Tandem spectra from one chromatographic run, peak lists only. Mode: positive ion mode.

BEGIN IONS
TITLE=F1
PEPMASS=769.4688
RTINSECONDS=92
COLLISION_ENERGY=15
768.535 1
769.468 100
END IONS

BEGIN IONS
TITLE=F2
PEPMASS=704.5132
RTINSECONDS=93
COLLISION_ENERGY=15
133.085 25
133.090 14
171.111 13
177.113 50
200.072 13
282.276 13
578.415 14
687.488 46
688.480 31
688.499 20
689.492 25
702.919 31
702.936 22
704.522 100
END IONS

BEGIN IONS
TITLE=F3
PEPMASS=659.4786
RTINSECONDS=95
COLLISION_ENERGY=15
102.058 16
133.084 38
327.073 18
327.082 26
383.139 29
439.202 35
495.266 100
551.320 27
551.334 30
582.381 17
607.392 22
643.454 17
651.380 20
659.477 24
END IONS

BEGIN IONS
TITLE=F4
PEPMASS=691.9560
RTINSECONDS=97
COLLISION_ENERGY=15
133.089 72
149.059 62
174.885 74
275.132 70
309.276 80
367.113 95
368.113 59
383.043 59
462.169 56
519.273 63
614.333 61
656.448 100
657.429 57
683.436 84
END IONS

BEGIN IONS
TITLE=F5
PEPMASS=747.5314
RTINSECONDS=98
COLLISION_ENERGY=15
124.086 19
133.086 95
175.117 19
177.112 73
220.852 19
229.733 16
503.263 22
536.242 17
577.515 52
736.488 20
739.002 28
739.024 33
739.520 39
747.524 100
END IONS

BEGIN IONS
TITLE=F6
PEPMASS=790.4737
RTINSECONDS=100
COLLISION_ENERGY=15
117.092 1
133.086 3
184.074 8
195.001 3
198.975 1
621.489 2
623.501 5
624.491 1
624.507 1
754.935 1
755.447 1
783.034 2
783.055 1
790.478 100
END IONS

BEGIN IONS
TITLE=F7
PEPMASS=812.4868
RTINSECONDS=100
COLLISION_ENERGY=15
124.077 1
133.086 4
177.112 2
184.074 4
753.490 1
754.477 1
776.453 1
776.466 1
776.957 2
776.970 1
805.053 3
805.559 3
806.051 1
812.491 100
END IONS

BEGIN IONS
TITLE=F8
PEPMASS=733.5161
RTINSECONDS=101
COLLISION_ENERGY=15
133.089 100
187.110 96
189.163 60
227.201 58
303.073 73
425.346 63
430.403 65
495.380 62
540.249 61
558.359 72
619.198 63
725.003 85
725.994 65
733.510 86
END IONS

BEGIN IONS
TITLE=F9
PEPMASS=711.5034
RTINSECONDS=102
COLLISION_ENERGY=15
110.072 27
149.063 29
216.125 100
298.200 79
307.140 27
339.359 29
355.261 27
525.290 27
572.368 31
575.394 30
593.189 38
637.380 46
659.603 31
693.182 36
END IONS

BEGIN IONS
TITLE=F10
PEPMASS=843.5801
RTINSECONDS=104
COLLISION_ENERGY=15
124.999 5
167.132 7
184.073 100
185.075 6
198.092 9
394.962 6
410.938 6
661.447 7
785.450 78
786.444 16
786.467 18
787.448 13
787.469 47
843.592 18
END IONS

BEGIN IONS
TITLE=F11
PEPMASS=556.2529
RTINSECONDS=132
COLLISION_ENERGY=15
144.083 3
163.980 3
188.070 5
502.223 7
519.233 11
520.224 12
520.239 7
521.225 4
537.244 35
538.242 40
539.244 9
540.252 5
542.257 3
556.253 100
END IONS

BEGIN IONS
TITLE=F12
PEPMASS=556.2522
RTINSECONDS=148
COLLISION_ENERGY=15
412.231 18
413.230 13
430.243 19
431.238 17
501.224 23
502.221 28
519.232 39
520.230 66
520.245 12
537.244 34
538.238 32
538.249 27
539.247 12
556.252 100
END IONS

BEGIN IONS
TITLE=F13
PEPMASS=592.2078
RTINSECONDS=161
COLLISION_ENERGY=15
591.201 1
592.208 100
END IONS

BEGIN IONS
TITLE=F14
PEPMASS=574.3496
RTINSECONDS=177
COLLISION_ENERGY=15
161.130 13
184.076 14
221.085 18
295.954 12
343.693 15
399.173 18
417.185 28
435.203 16
451.325 20
477.779 15
524.192 14
540.939 13
562.284 13
574.348 100
END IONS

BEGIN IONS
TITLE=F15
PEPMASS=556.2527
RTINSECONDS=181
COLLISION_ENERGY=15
412.232 50
413.228 39
429.238 45
430.242 59
431.240 81
501.224 62
502.221 75
519.235 60
520.232 97
521.233 21
537.244 50
538.238 56
538.252 31
556.254 100
END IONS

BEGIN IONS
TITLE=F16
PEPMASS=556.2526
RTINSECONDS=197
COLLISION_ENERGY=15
412.231 32
413.224 20
430.243 47
431.238 45
501.224 40
502.221 53
519.234 57
520.230 86
521.234 24
537.244 46
538.232 24
538.247 44
539.246 15
556.252 100
END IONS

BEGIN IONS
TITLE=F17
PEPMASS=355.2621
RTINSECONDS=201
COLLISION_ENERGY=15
105.070 90
107.086 48
119.086 80
131.085 74
143.086 82
145.101 75
157.101 70
159.117 100
169.101 59
171.118 49
183.116 43
185.132 54
211.148 70
355.260 82
END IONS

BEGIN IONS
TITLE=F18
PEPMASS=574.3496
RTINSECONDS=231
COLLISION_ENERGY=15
159.114 33
184.070 35
184.075 42
231.209 34
244.838 58
262.048 32
365.262 33
451.323 99
451.334 97
456.399 43
509.838 46
535.152 43
543.830 44
574.350 100
END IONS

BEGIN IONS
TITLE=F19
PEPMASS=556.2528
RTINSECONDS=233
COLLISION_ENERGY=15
429.239 30
430.239 32
430.248 19
431.240 61
501.224 45
502.219 63
519.235 51
520.232 100
521.235 25
537.237 20
537.251 32
538.242 84
539.241 20
556.255 74
END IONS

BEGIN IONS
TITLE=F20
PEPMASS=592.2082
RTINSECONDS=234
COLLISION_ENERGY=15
591.198 1
592.208 100
END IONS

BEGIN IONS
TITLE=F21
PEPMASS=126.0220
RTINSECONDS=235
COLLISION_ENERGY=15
101.036 35
102.047 100
END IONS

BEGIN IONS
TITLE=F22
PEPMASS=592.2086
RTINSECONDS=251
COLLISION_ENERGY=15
592.209 100
END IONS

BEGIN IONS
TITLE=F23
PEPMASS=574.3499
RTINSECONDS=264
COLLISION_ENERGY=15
145.100 10
165.051 11
184.128 10
257.131 11
385.928 10
422.302 15
435.183 18
451.329 66
451.340 20
452.330 23
453.204 14
527.505 10
539.793 14
574.352 100
END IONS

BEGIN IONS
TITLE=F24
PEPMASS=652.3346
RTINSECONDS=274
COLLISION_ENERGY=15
126.022 10
137.046 100
138.049 7
208.063 4
209.132 9
227.143 6
319.242 15
337.253 27
338.256 8
462.265 69
463.260 5
463.270 16
464.264 5
480.276 10
END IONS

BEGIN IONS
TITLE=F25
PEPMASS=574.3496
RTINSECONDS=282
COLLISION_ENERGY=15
184.076 83
197.131 50
209.130 56
229.157 44
242.747 45
353.691 75
443.108 48
451.332 100
464.044 42
541.331 55
541.345 42
555.326 48
566.947 46
574.355 57
END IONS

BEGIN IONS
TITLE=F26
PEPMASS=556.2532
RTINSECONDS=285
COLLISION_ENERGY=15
412.230 21
413.228 19
429.238 26
430.241 54
431.241 56
501.224 43
502.216 46
519.237 56
520.222 26
520.236 42
537.246 41
538.240 73
539.238 24
556.252 100
END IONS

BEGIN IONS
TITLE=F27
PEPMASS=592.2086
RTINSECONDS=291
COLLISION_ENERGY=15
554.236 1
592.209 100
END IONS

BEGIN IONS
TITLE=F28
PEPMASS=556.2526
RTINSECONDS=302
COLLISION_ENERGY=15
412.231 27
413.232 25
429.237 32
430.240 40
431.240 59
501.225 59
502.220 70
519.235 69
520.230 100
537.246 50
538.238 57
538.251 25
539.244 21
556.251 100
END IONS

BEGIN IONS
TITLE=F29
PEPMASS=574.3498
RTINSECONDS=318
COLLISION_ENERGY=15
131.083 31
133.101 20
145.103 24
183.119 29
184.075 21
187.149 22
188.070 52
225.164 28
337.253 48
397.311 23
451.323 43
451.333 56
541.338 25
574.346 100
END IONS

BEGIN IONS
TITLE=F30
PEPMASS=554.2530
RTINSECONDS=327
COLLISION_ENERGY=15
163.978 15
411.229 43
429.239 70
430.244 16
431.240 11
500.221 56
501.224 16
518.232 75
519.236 13
520.230 14
536.242 75
537.242 15
538.241 11
554.252 100
END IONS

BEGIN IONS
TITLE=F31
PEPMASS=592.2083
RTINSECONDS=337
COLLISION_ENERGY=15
552.309 1
554.241 1
592.209 100
END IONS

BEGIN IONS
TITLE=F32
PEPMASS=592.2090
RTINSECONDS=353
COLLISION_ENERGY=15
592.209 100
592.244 1
END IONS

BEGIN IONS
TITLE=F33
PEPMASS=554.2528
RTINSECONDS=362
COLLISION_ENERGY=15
148.005 16
155.011 71
313.272 60
411.228 15
411.248 16
429.239 30
429.262 16
500.221 30
501.227 15
518.233 44
519.237 19
536.240 48
536.253 14
554.251 100
END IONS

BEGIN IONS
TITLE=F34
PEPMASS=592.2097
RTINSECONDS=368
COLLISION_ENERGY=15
123.067 1
126.020 1
185.099 1
189.163 1
287.123 1
299.136 1
322.030 1
554.238 1
575.439 1
592.212 100
END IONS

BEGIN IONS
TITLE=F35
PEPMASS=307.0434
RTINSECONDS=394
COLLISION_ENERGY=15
118.031 54
121.067 68
133.088 56
146.072 54
147.078 81
152.066 76
165.068 66
175.003 100
200.121 45
201.121 50
221.134 54
245.096 52
272.168 78
291.211 51
END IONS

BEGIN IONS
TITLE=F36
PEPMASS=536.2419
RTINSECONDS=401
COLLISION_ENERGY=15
148.005 66
163.978 20
395.252 43
411.228 80
412.233 29
413.265 41
484.255 22
500.217 100
501.219 33
502.258 29
518.230 90
519.228 29
519.281 19
536.240 93
END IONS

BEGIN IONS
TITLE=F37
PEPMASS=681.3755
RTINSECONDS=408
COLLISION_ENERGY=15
120.081 20
126.022 10
166.087 6
209.132 10
227.144 7
319.242 20
337.252 39
338.257 8
341.017 7
462.266 100
463.271 27
464.269 11
480.274 8
486.260 8
END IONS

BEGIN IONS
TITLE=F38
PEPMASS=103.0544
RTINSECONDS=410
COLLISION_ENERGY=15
103.054 100
END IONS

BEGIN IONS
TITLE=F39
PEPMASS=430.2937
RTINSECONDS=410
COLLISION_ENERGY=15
137.024 5
181.065 3
199.075 7
227.070 5
237.053 2
255.065 100
256.069 17
END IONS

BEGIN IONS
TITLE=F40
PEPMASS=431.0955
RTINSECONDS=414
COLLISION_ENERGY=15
137.021 2
181.067 3
199.074 7
227.070 6
255.065 100
256.068 15
END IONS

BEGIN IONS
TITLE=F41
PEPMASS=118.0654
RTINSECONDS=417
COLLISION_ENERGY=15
103.054 100
104.057 11
105.069 14
118.064 86
END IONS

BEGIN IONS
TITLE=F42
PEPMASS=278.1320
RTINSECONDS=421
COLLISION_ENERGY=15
120.080 12
125.006 7
125.017 44
128.064 10
150.078 17
171.037 11
173.049 6
173.054 5
201.046 100
202.046 12
202.051 9
219.056 41
219.061 33
278.132 9
END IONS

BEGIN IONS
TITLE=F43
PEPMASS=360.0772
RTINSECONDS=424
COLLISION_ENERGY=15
136.061 4
147.978 5
190.987 23
191.020 4
268.291 5
268.298 17
269.304 7
273.009 30
275.009 7
286.041 100
287.043 17
288.037 9
288.046 3
322.083 7
END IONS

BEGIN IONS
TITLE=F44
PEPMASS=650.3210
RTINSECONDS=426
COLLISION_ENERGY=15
102.091 6
103.093 1
466.238 1
528.292 1
563.255 2
564.255 1
650.322 100
END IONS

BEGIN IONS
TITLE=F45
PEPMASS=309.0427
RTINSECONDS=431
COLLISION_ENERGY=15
112.112 100
117.071 62
129.069 60
138.109 62
153.070 71
165.072 68
166.048 68
175.003 89
183.083 59
193.104 89
194.153 93
213.128 62
236.120 64
251.114 67
END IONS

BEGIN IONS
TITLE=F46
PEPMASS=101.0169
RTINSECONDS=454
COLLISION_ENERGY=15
101.018 100
END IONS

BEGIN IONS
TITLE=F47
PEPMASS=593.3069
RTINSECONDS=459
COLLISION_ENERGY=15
136.075 5
164.071 4
180.101 4
271.148 4
285.163 10
343.164 22
344.172 100
345.177 18
346.176 4
395.229 5
413.238 4
468.239 5
469.253 4
593.300 5
END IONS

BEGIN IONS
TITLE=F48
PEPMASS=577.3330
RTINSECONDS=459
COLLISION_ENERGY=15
133.059 2
136.076 2
173.131 2
370.266 2
393.172 2
425.100 2
437.273 2
455.287 12
455.296 5
456.286 5
492.286 2
506.253 2
560.265 2
577.334 100
END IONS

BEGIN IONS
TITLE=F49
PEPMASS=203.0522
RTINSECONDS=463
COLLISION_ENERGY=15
101.016 100
102.945 9
104.059 9
105.069 18
118.068 9
134.061 9
138.136 9
143.078 13
149.106 10
158.076 12
158.110 9
164.063 8
188.064 11
200.064 8
END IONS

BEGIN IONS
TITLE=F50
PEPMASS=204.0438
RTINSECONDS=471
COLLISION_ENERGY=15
101.017 100
102.020 7
103.012 5
103.018 3
122.061 2
161.098 4
163.921 3
176.106 3
177.117 5
192.090 2
192.138 15
192.144 8
193.147 16
193.153 4
END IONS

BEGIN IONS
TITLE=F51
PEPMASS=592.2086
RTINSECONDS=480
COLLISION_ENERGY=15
133.101 2
343.165 4
344.173 8
345.171 1
416.329 1
468.254 2
469.304 5
470.317 2
471.315 2
472.091 2
544.259 1
554.239 2
577.292 2
592.208 100
END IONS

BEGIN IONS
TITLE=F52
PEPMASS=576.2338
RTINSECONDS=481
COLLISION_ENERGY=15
143.088 2
247.032 1
288.089 1
297.901 1
339.139 2
368.225 2
383.306 1
453.783 3
455.289 4
519.300 1
520.232 1
543.086 1
559.533 1
576.234 100
END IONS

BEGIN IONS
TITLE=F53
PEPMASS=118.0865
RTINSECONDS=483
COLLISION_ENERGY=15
118.084 82
118.089 100
118.139 12
END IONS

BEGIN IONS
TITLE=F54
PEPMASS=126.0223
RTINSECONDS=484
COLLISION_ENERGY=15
107.180 100
108.010 93
126.020 100
END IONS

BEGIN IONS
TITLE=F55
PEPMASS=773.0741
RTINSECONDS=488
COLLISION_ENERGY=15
148.004 100
149.006 3
150.000 5
273.018 62
274.020 5
275.014 7
398.030 51
399.037 3
400.025 6
400.037 2
523.040 6
523.049 18
524.039 2
525.047 4
END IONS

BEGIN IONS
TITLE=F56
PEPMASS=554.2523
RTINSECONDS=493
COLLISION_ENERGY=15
121.102 11
163.978 16
411.234 16
429.232 33
500.217 35
501.220 12
518.229 44
518.240 25
519.236 13
536.235 62
536.255 27
537.252 14
538.233 11
554.251 100
END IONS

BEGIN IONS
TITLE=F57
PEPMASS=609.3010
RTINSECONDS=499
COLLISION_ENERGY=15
147.065 1
180.102 10
181.107 1
266.997 1
303.168 1
355.067 1
609.302 100
END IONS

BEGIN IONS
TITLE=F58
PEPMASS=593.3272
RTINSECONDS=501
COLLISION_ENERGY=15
344.172 1
593.327 100
END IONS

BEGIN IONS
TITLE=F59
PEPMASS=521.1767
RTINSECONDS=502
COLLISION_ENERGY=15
112.991 5
125.001 10
148.004 49
149.999 9
184.071 26
184.075 52
184.081 17
195.070 15
207.068 5
273.007 10
345.136 15
345.170 6
521.174 100
521.184 31
END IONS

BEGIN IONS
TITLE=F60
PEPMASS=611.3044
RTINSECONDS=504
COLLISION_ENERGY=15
138.093 8
180.103 77
181.104 20
201.934 6
266.995 7
281.053 3
282.049 4
290.185 3
303.170 14
489.902 3
492.245 3
568.345 3
601.280 2
611.305 100
END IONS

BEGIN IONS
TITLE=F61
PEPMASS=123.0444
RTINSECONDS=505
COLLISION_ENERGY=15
108.009 100
END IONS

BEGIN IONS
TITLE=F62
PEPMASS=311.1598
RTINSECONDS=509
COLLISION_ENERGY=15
125.047 65
126.053 5
130.085 11
140.071 100
141.073 11
144.081 5
147.992 9
154.086 11
180.103 7
224.127 15
225.134 5
267.167 5
269.147 15
311.158 73
END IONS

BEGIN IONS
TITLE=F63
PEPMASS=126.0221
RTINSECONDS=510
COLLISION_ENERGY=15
105.974 39
109.041 28
126.024 100
END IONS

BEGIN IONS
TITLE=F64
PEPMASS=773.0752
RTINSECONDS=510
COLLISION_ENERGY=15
148.004 100
149.005 4
150.000 4
273.018 53
274.019 3
275.012 2
275.019 2
398.032 48
399.041 2
400.025 4
400.036 2
523.044 17
525.043 3
END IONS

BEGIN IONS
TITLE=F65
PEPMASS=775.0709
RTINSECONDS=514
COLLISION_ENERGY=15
148.004 100
149.010 4
150.001 15
273.018 56
274.014 4
274.023 5
275.014 24
398.032 33
399.034 10
400.029 19
400.039 5
523.042 7
524.043 4
525.042 14
END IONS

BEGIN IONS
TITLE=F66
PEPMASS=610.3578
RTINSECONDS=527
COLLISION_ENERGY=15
120.081 2
138.092 5
163.088 2
169.097 4
180.102 100
181.098 10
181.105 11
183.113 6
303.170 9
304.174 2
306.181 3
308.197 14
END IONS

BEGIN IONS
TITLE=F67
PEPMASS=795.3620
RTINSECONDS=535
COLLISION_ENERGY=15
635.314 6
636.318 2
663.308 6
664.314 2
680.334 2
681.320 10
682.321 3
706.345 5
706.360 3
707.347 1
778.335 20
779.338 8
780.341 3
795.362 100
END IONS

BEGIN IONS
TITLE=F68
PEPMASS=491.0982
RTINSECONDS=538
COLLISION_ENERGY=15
164.989 7
205.060 2
207.018 4
207.024 7
224.061 6
235.119 3
256.038 3
304.991 12
320.980 3
320.986 8
320.997 3
392.061 6
408.056 9
491.098 100
END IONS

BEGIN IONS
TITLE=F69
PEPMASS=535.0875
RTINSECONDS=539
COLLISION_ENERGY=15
320.047 3
491.098 100
492.100 12
492.110 7
493.097 13
END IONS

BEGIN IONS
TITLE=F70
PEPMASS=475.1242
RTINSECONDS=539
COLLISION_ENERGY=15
149.014 5
184.004 6
194.043 7
201.061 4
258.085 6
270.087 5
289.020 13
304.073 59
305.072 8
315.056 5
315.064 8
338.095 8
387.104 4
475.124 100
END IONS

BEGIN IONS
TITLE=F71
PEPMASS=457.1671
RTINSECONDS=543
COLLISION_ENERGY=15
113.107 9
125.017 3
126.025 3
127.033 27
184.090 100
185.097 24
186.106 38
187.109 3
230.096 18
310.115 13
311.118 2
326.110 9
339.021 2
END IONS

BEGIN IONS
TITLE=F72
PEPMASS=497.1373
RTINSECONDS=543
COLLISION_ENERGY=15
127.033 9
130.050 38
148.040 22
164.989 28
172.061 8
180.983 18
186.107 23
194.016 8
209.039 7
229.064 7
268.051 100
269.054 11
270.049 11
275.069 8
END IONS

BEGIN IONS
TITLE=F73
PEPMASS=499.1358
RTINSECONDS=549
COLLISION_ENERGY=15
126.024 6
127.033 14
131.087 6
164.987 20
166.986 26
171.118 6
180.985 9
182.977 6
186.106 39
210.979 6
268.051 49
269.051 34
270.049 100
271.050 14
END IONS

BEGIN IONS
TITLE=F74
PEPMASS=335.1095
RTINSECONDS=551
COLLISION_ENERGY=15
114.063 61
126.024 83
142.078 70
144.066 68
162.053 100
169.099 88
185.082 91
188.073 62
193.102 78
209.126 72
209.133 87
241.271 65
253.192 59
289.134 62
END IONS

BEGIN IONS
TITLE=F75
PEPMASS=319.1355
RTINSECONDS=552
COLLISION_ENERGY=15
106.064 10
143.032 11
152.064 10
163.088 14
181.098 17
209.131 17
210.994 15
213.048 14
222.090 11
222.149 14
227.088 100
228.090 12
259.109 16
287.176 11
END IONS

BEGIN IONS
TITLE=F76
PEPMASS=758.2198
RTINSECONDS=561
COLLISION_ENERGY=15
147.066 29
207.032 26
221.084 36
222.084 12
266.999 13
281.052 100
282.051 25
283.052 12
326.970 11
341.017 48
342.015 18
355.069 16
415.034 13
429.086 12
END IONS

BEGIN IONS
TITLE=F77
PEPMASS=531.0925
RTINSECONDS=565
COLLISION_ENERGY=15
104.107 87
187.104 16
201.121 17
214.097 19
222.193 17
227.945 16
235.203 19
249.098 19
363.983 32
417.238 17
454.779 21
475.217 35
529.267 19
531.092 100
END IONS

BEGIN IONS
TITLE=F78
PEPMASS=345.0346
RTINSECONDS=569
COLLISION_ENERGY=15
108.047 14
119.058 5
123.045 10
126.023 7
136.060 24
146.095 6
152.034 100
153.040 10
168.967 16
254.247 8
272.977 6
327.277 9
345.030 18
345.035 18
END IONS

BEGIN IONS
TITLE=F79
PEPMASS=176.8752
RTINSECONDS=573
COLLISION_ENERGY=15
124.038 25
132.078 38
132.883 49
133.089 100
152.062 32
165.071 23
165.142 22
176.874 45
END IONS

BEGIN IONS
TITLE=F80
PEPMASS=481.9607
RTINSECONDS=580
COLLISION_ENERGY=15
103.017 2
104.931 2
176.875 14
260.944 2
261.082 1
285.917 2
286.925 2
369.960 2
387.970 3
389.972 1
419.946 1
466.225 2
467.417 2
481.959 100
END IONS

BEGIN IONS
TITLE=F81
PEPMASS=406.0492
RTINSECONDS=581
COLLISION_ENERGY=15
105.073 24
115.054 25
142.089 35
166.088 28
169.048 38
176.876 65
178.877 32
178.882 28
201.933 24
249.002 100
310.021 65
347.811 31
379.056 24
388.036 25
END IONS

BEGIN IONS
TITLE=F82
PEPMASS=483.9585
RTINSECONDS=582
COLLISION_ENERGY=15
176.875 100
178.877 12
186.894 21
186.900 13
188.094 7
212.237 10
230.886 49
230.891 14
232.883 6
237.089 6
308.785 9
329.044 7
420.179 7
483.960 51
END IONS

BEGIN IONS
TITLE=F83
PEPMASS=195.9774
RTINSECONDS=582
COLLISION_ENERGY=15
138.115 44
140.051 44
141.069 48
195.981 100
END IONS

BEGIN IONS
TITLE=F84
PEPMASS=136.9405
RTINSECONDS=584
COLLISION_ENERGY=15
118.581 47
119.035 54
123.962 100
END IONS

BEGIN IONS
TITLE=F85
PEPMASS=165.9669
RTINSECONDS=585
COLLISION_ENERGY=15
137.085 100
END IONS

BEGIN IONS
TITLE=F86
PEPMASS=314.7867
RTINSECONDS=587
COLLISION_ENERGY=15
176.875 100
177.875 6
178.876 21
180.871 3
266.191 3
END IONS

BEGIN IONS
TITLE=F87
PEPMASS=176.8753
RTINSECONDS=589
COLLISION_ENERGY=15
108.000 25
109.927 32
117.094 37
123.164 29
131.104 27
132.091 43
145.892 32
149.901 28
153.815 26
161.977 32
169.102 25
170.121 37
174.180 30
176.877 100
END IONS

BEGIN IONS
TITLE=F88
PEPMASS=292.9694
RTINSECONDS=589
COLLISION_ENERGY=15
121.100 34
165.967 100
166.102 43
167.964 28
188.210 28
204.906 81
235.187 85
252.060 38
276.146 26
END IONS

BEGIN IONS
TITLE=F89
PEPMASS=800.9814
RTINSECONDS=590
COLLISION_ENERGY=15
165.967 28
176.875 96
178.874 22
195.977 6
292.971 11
314.787 16
372.927 8
452.699 24
452.892 6
590.605 7
701.976 100
702.976 40
703.974 46
704.975 8
END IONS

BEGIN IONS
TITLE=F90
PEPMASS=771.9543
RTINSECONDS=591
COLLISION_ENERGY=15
165.967 21
176.875 100
178.869 7
178.876 13
292.970 10
314.786 6
419.967 5
452.688 4
452.700 10
590.606 4
590.618 7
592.615 4
728.518 7
730.515 4
END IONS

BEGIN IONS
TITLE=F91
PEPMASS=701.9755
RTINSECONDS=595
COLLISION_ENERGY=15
165.968 5
176.876 100
178.873 33
207.989 9
310.936 5
314.789 7
334.972 4
452.699 20
507.053 4
508.665 3
590.610 6
625.015 4
701.969 17
701.983 13
END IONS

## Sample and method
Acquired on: Waters SYNAPT G2-S
